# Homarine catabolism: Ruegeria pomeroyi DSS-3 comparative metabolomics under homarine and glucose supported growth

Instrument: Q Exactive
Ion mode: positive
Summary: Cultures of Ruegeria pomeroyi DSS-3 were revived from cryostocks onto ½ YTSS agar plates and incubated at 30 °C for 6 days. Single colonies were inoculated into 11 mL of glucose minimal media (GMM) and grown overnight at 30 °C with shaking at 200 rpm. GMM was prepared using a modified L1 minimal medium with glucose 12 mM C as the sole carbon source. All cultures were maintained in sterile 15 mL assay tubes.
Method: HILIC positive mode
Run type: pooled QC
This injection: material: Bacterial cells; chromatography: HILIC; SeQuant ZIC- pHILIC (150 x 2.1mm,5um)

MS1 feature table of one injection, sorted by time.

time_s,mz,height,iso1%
694,145.9852,3.4e4,-
694,129.0659,3.1e4,-
694,348.0699,2.9e4,-
694,137.1155,2.7e4,-
694,155.1543,2.5e4,-
694,110.0714,2.3e4,-
694,129.6654,2.2e4,-
695,270.1480,3.3e4,-
695,95.0244,1.0e5,-
695,186.0162,7.1e4,-
695,161.0917,4.4e4,-
695,193.0276,3.6e4,-
695,148.1119,2.6e4,-
695,252.0787,2.5e4,-
695,73.0403,2.3e4,-
695,102.0342,3.2e4,-
695,343.2952,2.6e4,-
695,238.0450,2.3e4,-
695,226.1800,2.0e4,-
695,123.8499,1.8e4,-
695,245.1131,2.9e4,-
695,104.0372,2.2e4,-
695,67.0423,1.8e4,-
696,60.0581,1.4e5,-
696,431.0321,3.6e4,-
696,105.0450,3.5e4,-
696,69.0454,3.1e4,-
696,317.0952,9.8e4,-
696,220.1006,9.4e4,-
696,161.0959,2.7e4,-
696,207.9982,6.0e4,-
696,91.0547,2.9e4,-
696,156.0654,2.5e4,-
696,82.0531,2.0e4,-
696,441.2588,2.0e4,-
696,212.1433,1.8e4,-
696,148.1550,7.3e4,-
696,248.0195,7.1e4,-
696,249.1079,6.2e4,-
696,147.9670,3.9e4,-
